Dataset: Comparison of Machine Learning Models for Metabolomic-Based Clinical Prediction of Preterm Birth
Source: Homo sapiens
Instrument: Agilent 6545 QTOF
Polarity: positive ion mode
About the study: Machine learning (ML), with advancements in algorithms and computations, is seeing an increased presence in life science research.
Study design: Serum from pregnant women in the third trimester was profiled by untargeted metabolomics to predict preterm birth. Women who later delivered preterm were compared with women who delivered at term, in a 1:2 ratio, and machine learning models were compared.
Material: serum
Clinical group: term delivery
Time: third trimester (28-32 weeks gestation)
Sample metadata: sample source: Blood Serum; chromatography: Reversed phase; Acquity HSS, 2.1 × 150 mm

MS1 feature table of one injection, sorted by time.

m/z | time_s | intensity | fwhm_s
207.098 | 325 | 5.3e2 | 9
638.723 | 326 | 8.8e2 | 4
197.078 | 326 | 5.8e2 | 3
630.740 | 326 | 5.1e2 | 3
237.108 | 326 | 4.6e2 | 7
523.306 | 326 | 4.4e2 | 6
122.096 | 326 | 3.3e2 | 3
247.085 | 327 | 3.5e2 | 2
146.980 | 327 | 2.8e2 | 6
209.114 | 327 | 6.5e2 | 5
163.133 | 327 | 9.2e2 | 4
184.003 | 328 | 4.8e2 | 47
279.119 | 329 | 6.9e2 | 10
223.169 | 329 | 6.0e2 | 5
191.068 | 329 | 6.6e2 | 5
241.203 | 329 | 6.2e2 | 4
194.086 | 329 | 3.5e2 | 9
220.934 | 329 | 2.6e2 | 6
125.541 | 330 | 4.8e2 | 4
343.171 | 330 | 3.2e2 | 4
287.146 | 330 | 3.7e2 | 2
171.101 | 330 | 4.2e2 | 4
268.084 | 330 | 3.9e2 | 3
139.006 | 331 | 5.7e2 | 4
211.093 | 331 | 9.7e2 | 4
253.140 | 331 | 6.4e2 | 4
180.033 | 331 | 4.0e2 | 2
70.991 | 332 | 4.1e2 | 23
271.151 | 332 | 5.2e2 | 8
215.127 | 332 | 4.0e2 | 3
110.008 | 332 | 3.7e2 | 6
223.093 | 333 | 4.2e2 | 5
335.118 | 334 | 6.5e2 | 3
223.129 | 334 | 4.6e2 | 8
259.140 | 334 | 3.2e2 | 4
115.963 | 334 | 3.0e2 | 6
208.034 | 335 | 8.3e2 | 3
217.989 | 335 | 5.5e2 | 3
269.135 | 335 | 4.9e2 | 7
329.155 | 335 | 4.6e2 | 11
197.115 | 335 | 4.4e2 | 3
234.994 | 335 | 4.0e2 | 4
206.996 | 335 | 3.7e2 | 1
239.124 | 335 | 3.2e2 | 6
283.150 | 335 | 3.0e2 | 2
262.987 | 335 | 4.0e2 | 3
249.109 | 336 | 7.0e2 | 10
281.098 | 336 | 3.6e2 | 3
205.083 | 337 | 3.2e2 | 5
221.078 | 337 | 5.3e2 | 3
285.166 | 337 | 8.6e2 | 4
235.091 | 338 | 5.3e2 | 4
188.000 | 338 | 4.6e2 | 3
90.976 | 338 | 4.1e2 | 16
943.987 | 338 | 2.7e2 | 3
191.127 | 338 | 6.3e2 | 3
86.517 | 338 | 3.6e2 | 4
172.028 | 338 | 8.1e2 | 4
285.064 | 338 | 2.8e2 | 2
221.114 | 339 | 3.9e2 | 4
177.088 | 340 | 5.5e2 | 4
110.008 | 341 | 4.3e2 | 7
267.120 | 341 | 5.0e2 | 14
90.008 | 342 | 4.3e2 | 10
122.096 | 342 | 4.0e2 | 4
493.296 | 342 | 8.3e2 | 7
98.961 | 342 | 2.4e2 | 3
106.005 | 342 | 4.2e2 | 13
146.980 | 343 | 3.5e2 | 8
199.093 | 343 | 3.7e2 | 6
943.988 | 343 | 3.3e2 | 8
239.162 | 343 | 2.9e2 | 2
333.143 | 344 | 6.1e2 | 4
271.151 | 344 | 3.5e2 | 4
214.917 | 345 | 4.0e2 | 10
223.129 | 345 | 3.7e2 | 10
245.175 | 346 | 5.0e2 | 3
224.126 | 346 | 3.6e2 | 2
231.907 | 346 | 2.8e2 | 4
253.140 | 346 | 4.0e2 | 8
355.125 | 347 | 3.6e2 | 2
210.111 | 347 | 5.4e2 | 4
183.077 | 347 | 4.0e2 | 3
192.942 | 347 | 3.3e2 | 7
193.997 | 347 | 3.1e2 | 6
537.322 | 348 | 5.3e2 | 9
357.186 | 348 | 4.8e2 | 7
238.141 | 348 | 4.2e2 | 2
327.177 | 349 | 2.8e2 | 2
195.001 | 349 | 3.2e2 | 2
249.109 | 349 | 3.8e2 | 5
241.140 | 350 | 4.9e2 | 6
200.128 | 350 | 3.2e2 | 2
122.096 | 350 | 3.4e2 | 9
146.979 | 350 | 3.0e2 | 4
285.065 | 350 | 4.6e2 | 3
156.051 | 350 | 4.6e2 | 5
112.990 | 351 | 9.7e2 | 4
377.046 | 351 | 8.5e2 | 5
202.112 | 351 | 7.5e2 | 3
360.056 | 351 | 7.2e2 | 5
291.051 | 351 | 6.3e2 | 3
462.024 | 351 | 5.7e2 | 5
337.092 | 351 | 4.7e2 | 2
237.109 | 351 | 3.9e2 | 6
343.066 | 351 | 9.4e2 | 3
161.065 | 351 | 9.3e2 | 5
218.087 | 351 | 8.0e2 | 2
405.204 | 351 | 6.9e2 | 3
207.098 | 351 | 6.2e2 | 19
86.517 | 351 | 6.1e2 | 6
321.121 | 351 | 5.1e2 | 2
425.211 | 351 | 4.4e2 | 2
223.048 | 351 | 4.1e2 | 1
237.145 | 351 | 4.0e2 | 4
307.156 | 351 | 3.7e2 | 2
419.193 | 351 | 3.4e2 | 2
259.102 | 351 | 3.2e2 | 1
261.092 | 351 | 3.0e2 | 3
403.228 | 351 | 7.9e2 | 4
229.075 | 351 | 7.2e2 | 3
155.038 | 351 | 6.9e2 | 4
212.097 | 351 | 6.9e2 | 3
324.133 | 351 | 5.3e2 | 2
297.061 | 351 | 4.9e2 | 4
90.976 | 351 | 4.4e2 | 7
267.120 | 351 | 4.3e2 | 2
293.072 | 351 | 4.1e2 | 4
297.171 | 351 | 3.8e2 | 2
190.001 | 351 | 3.7e2 | 3
269.135 | 352 | 5.5e2 | 4
251.124 | 352 | 2.3e2 | 2
336.084 | 352 | 3.1e2 | 2
581.349 | 353 | 4.0e2 | 7
281.135 | 353 | 2.8e2 | 2
283.150 | 353 | 3.5e2 | 6
329.192 | 353 | 3.2e2 | 5
239.124 | 354 | 8.4e2 | 7
375.233 | 354 | 4.8e2 | 9
146.980 | 354 | 3.3e2 | 7
90.008 | 354 | 4.4e2 | 2
251.124 | 355 | 2.4e2 | 2
465.246 | 355 | 3.2e2 | 2
222.117 | 356 | 2.6e2 | 2
355.124 | 356 | 3.0e2 | 2
233.078 | 357 | 7.2e2 | 3
419.260 | 357 | 6.8e2 | 9
177.006 | 357 | 4.2e2 | 51
625.374 | 357 | 3.2e2 | 4
273.167 | 357 | 4.5e2 | 2
277.920 | 357 | 2.9e2 | 4
106.004 | 358 | 3.0e2 | 5
327.177 | 359 | 3.5e2 | 2
98.961 | 359 | 3.1e2 | 5
223.130 | 359 | 5.1e2 | 3
184.003 | 359 | 3.9e2 | 11
195.098 | 359 | 5.7e2 | 4
139.112 | 359 | 3.3e2 | 2
333.143 | 360 | 5.6e2 | 4
243.156 | 360 | 6.1e2 | 6
144.138 | 360 | 3.7e2 | 2
115.962 | 361 | 3.0e2 | 10
237.145 | 361 | 3.7e2 | 3
182.984 | 362 | 3.3e2 | 8
295.151 | 363 | 4.1e2 | 10
271.150 | 363 | 3.5e2 | 6
203.104 | 363 | 6.8e2 | 4
192.941 | 363 | 2.5e2 | 4
145.035 | 364 | 3.7e2 | 10
295.189 | 364 | 3.5e2 | 2
223.093 | 365 | 4.0e2 | 4
115.962 | 365 | 3.1e2 | 9
98.961 | 365 | 2.6e2 | 4
463.286 | 366 | 6.9e2 | 9
163.568 | 366 | 5.2e2 | 8
291.117 | 366 | 4.9e2 | 4
247.153 | 366 | 4.2e2 | 2
90.008 | 366 | 3.9e2 | 6
239.161 | 366 | 3.9e2 | 4
231.907 | 366 | 2.8e2 | 4
237.145 | 366 | 3.9e2 | 7
70.991 | 367 | 4.1e2 | 11
283.151 | 367 | 4.7e2 | 6
127.072 | 367 | 4.2e2 | 42
507.312 | 368 | 6.8e2 | 9
255.119 | 368 | 3.4e2 | 2
271.148 | 368 | 3.6e2 | 2
253.140 | 368 | 3.1e2 | 3
167.012 | 368 | 3.8e2 | 23
295.151 | 369 | 4.1e2 | 3
204.099 | 370 | 7.9e2 | 3
110.008 | 370 | 3.8e2 | 13
277.919 | 370 | 2.7e2 | 3
221.114 | 370 | 7.5e2 | 4
285.094 | 371 | 6.2e2 | 4
90.976 | 371 | 3.0e2 | 2
551.338 | 371 | 6.0e2 | 10
106.004 | 371 | 3.1e2 | 2
211.094 | 372 | 8.5e2 | 3
182.984 | 372 | 2.6e2 | 3
231.907 | 372 | 2.6e2 | 5
265.141 | 372 | 4.0e2 | 10
233.075 | 372 | 4.0e2 | 3
303.119 | 373 | 4.5e2 | 3
214.917 | 374 | 4.1e2 | 27
122.096 | 374 | 3.7e2 | 6
357.186 | 374 | 3.6e2 | 2
146.980 | 374 | 3.0e2 | 2
595.364 | 375 | 4.6e2 | 8
323.145 | 375 | 2.9e2 | 2
239.161 | 375 | 5.4e2 | 3
237.109 | 375 | 4.3e2 | 5
90.976 | 375 | 2.5e2 | 3
192.942 | 376 | 2.9e2 | 8
197.078 | 377 | 5.8e2 | 3
270.138 | 377 | 3.3e2 | 2
144.138 | 377 | 5.4e2 | 3
267.119 | 379 | 6.0e2 | 5
106.004 | 379 | 3.3e2 | 5
303.119 | 379 | 3.2e2 | 2
639.390 | 379 | 4.4e2 | 8
231.907 | 379 | 2.9e2 | 2
261.109 | 380 | 4.3e2 | 4
167.012 | 380 | 3.1e2 | 6
122.096 | 380 | 2.8e2 | 3
323.144 | 380 | 4.3e2 | 6
115.962 | 380 | 3.4e2 | 6
146.980 | 381 | 2.8e2 | 3
235.130 | 381 | 3.4e2 | 5
192.942 | 381 | 3.0e2 | 3
90.008 | 381 | 3.0e2 | 3
145.035 | 382 | 4.1e2 | 17
110.008 | 382 | 3.2e2 | 6
112.955 | 382 | 2.8e2 | 3
299.145 | 382 | 4.5e2 | 3
90.976 | 382 | 3.0e2 | 4
209.114 | 383 | 5.7e2 | 5
252.156 | 383 | 4.3e2 | 2
184.003 | 383 | 3.8e2 | 35
943.988 | 384 | 4.6e2 | 62
375.215 | 384 | 3.1e2 | 3
277.920 | 384 | 2.9e2 | 11
182.984 | 385 | 3.7e2 | 6
357.186 | 385 | 3.4e2 | 1
316.180 | 386 | 6.5e2 | 6
389.249 | 387 | 8.5e2 | 7
337.161 | 387 | 3.8e2 | 4
293.135 | 387 | 3.6e2 | 3
134.097 | 387 | 5.0e2 | 4
323.144 | 387 | 2.9e2 | 3
397.228 | 387 | 3.8e2 | 4
192.942 | 387 | 3.1e2 | 3
195.098 | 388 | 4.1e2 | 4
106.004 | 388 | 3.2e2 | 5
277.921 | 388 | 3.1e2 | 3
243.156 | 388 | 3.0e2 | 2
110.008 | 388 | 3.0e2 | 7
231.907 | 388 | 3.0e2 | 5
339.890 | 388 | 2.5e2 | 5
341.192 | 389 | 3.2e2 | 1
112.956 | 389 | 2.9e2 | 2
268.224 | 389 | 4.1e2 | 2
433.275 | 389 | 2.7e2 | 3
191.104 | 390 | 8.6e2 | 16
167.012 | 390 | 3.9e2 | 10
356.881 | 390 | 4.4e2 | 83
477.302 | 390 | 4.1e2 | 7
214.917 | 391 | 4.3e2 | 33
145.035 | 391 | 3.8e2 | 29
182.985 | 391 | 2.6e2 | 6
146.980 | 392 | 3.3e2 | 23
193.119 | 393 | 4.2e2 | 8
192.941 | 393 | 2.6e2 | 5
277.920 | 393 | 2.4e2 | 2
521.327 | 394 | 5.3e2 | 10
140.068 | 394 | 3.3e2 | 2
237.145 | 394 | 8.9e2 | 10
121.088 | 395 | 4.7e2 | 4
227.104 | 395 | 6.1e2 | 3
233.114 | 396 | 9.7e2 | 4
122.096 | 396 | 4.9e2 | 8
144.138 | 396 | 3.8e2 | 3
106.004 | 396 | 2.9e2 | 4
90.977 | 396 | 2.9e2 | 4
112.955 | 396 | 3.3e2 | 4
263.124 | 397 | 5.0e2 | 5
261.169 | 397 | 4.2e2 | 3
243.158 | 397 | 3.2e2 | 2
387.234 | 397 | 2.5e2 | 2
100.075 | 397 | 2.3e2 | 2
565.354 | 398 | 5.7e2 | 10
305.133 | 398 | 3.6e2 | 3
263.160 | 398 | 4.8e2 | 4
277.921 | 398 | 3.1e2 | 2
331.208 | 399 | 2.9e2 | 2
124.087 | 399 | 2.8e2 | 4
609.380 | 399 | 4.6e2 | 10
401.167 | 400 | 3.7e2 | 2
227.125 | 401 | 4.2e2 | 2
311.145 | 401 | 3.9e2 | 12
112.956 | 401 | 2.6e2 | 4
327.176 | 402 | 8.2e2 | 12
90.008 | 403 | 3.6e2 | 3
313.161 | 403 | 7.2e2 | 6
243.941 | 403 | 2.5e2 | 5
653.406 | 403 | 4.4e2 | 7
375.233 | 404 | 2.8e2 | 5
263.161 | 404 | 8.4e2 | 4
360.211 | 404 | 3.6e2 | 7
106.004 | 405 | 3.0e2 | 8
192.942 | 405 | 2.9e2 | 9
269.171 | 406 | 4.7e2 | 3
382.224 | 406 | 5.1e2 | 9
237.145 | 406 | 4.2e2 | 7
277.920 | 407 | 3.1e2 | 4
226.973 | 407 | 3.6e2 | 3
193.119 | 408 | 4.5e2 | 3
334.236 | 408 | 5.1e2 | 3
237.109 | 408 | 3.8e2 | 5
127.073 | 409 | 3.5e2 | 5
210.146 | 410 | 3.9e2 | 3
426.249 | 410 | 3.4e2 | 6
404.236 | 411 | 4.0e2 | 8
177.006 | 411 | 3.4e2 | 10
263.161 | 411 | 5.7e2 | 6
104.008 | 411 | 3.9e2 | 25
90.008 | 411 | 3.6e2 | 9
305.910 | 411 | 2.9e2 | 5
90.976 | 412 | 3.8e2 | 4
327.176 | 413 | 5.2e2 | 4
205.119 | 413 | 4.4e2 | 4
448.263 | 413 | 3.9e2 | 6
231.908 | 414 | 3.5e2 | 8
106.004 | 414 | 3.3e2 | 4
323.145 | 415 | 3.2e2 | 6
182.984 | 415 | 2.8e2 | 3
277.921 | 415 | 2.7e2 | 7
125.095 | 415 | 6.9e2 | 4
222.101 | 415 | 5.1e2 | 2
195.137 | 415 | 5.1e2 | 5
153.090 | 415 | 3.8e2 | 3
132.549 | 415 | 9.0e2 | 3
449.210 | 415 | 5.9e2 | 2
112.036 | 415 | 4.9e2 | 3
302.044 | 415 | 4.9e2 | 3
301.197 | 415 | 2.7e2 | 3
157.122 | 416 | 6.6e2 | 3
142.055 | 416 | 6.1e2 | 4
282.100 | 416 | 5.8e2 | 3
203.127 | 416 | 4.5e2 | 3
326.051 | 416 | 4.4e2 | 3
244.190 | 416 | 9.5e2 | 4
241.119 | 417 | 3.3e2 | 2
299.109 | 419 | 6.6e2 | 3
295.150 | 419 | 4.5e2 | 5
112.956 | 419 | 3.0e2 | 9
313.160 | 419 | 3.5e2 | 3
226.950 | 419 | 2.4e2 | 2
324.213 | 420 | 3.7e2 | 3
265.103 | 420 | 3.5e2 | 2
195.098 | 420 | 2.7e2 | 1
237.109 | 421 | 3.8e2 | 3
356.880 | 421 | 4.1e2 | 15
104.008 | 421 | 3.3e2 | 6
106.004 | 421 | 3.0e2 | 9
305.910 | 421 | 2.7e2 | 4
90.976 | 421 | 4.0e2 | 3
253.140 | 421 | 3.3e2 | 3
130.966 | 422 | 2.8e2 | 3
447.291 | 423 | 8.6e2 | 7
261.109 | 423 | 4.7e2 | 4
145.035 | 424 | 3.3e2 | 11
192.942 | 424 | 3.1e2 | 6
231.908 | 424 | 3.4e2 | 13
448.294 | 424 | 3.1e2 | 3
167.012 | 425 | 4.6e2 | 46
249.145 | 425 | 2.7e2 | 2
110.008 | 425 | 3.7e2 | 13
253.104 | 425 | 3.7e2 | 4
579.369 | 425 | 2.9e2 | 5
251.124 | 426 | 3.1e2 | 1
943.988 | 426 | 3.8e2 | 27
124.964 | 426 | 3.2e2 | 9
279.155 | 426 | 6.0e2 | 6
214.917 | 427 | 4.6e2 | 17
623.395 | 427 | 3.6e2 | 6
253.177 | 427 | 2.9e2 | 2
277.920 | 428 | 3.0e2 | 3
667.422 | 428 | 2.7e2 | 4
341.192 | 428 | 8.0e2 | 4
90.008 | 428 | 3.4e2 | 5
184.985 | 429 | 3.8e2 | 10
182.984 | 429 | 3.4e2 | 2
163.075 | 430 | 5.1e2 | 5
411.244 | 430 | 4.9e2 | 11
389.231 | 430 | 4.3e2 | 9
359.136 | 430 | 7.5e2 | 4
205.119 | 430 | 5.9e2 | 4
367.218 | 430 | 3.2e2 | 7
382.143 | 431 | 9.5e2 | 3
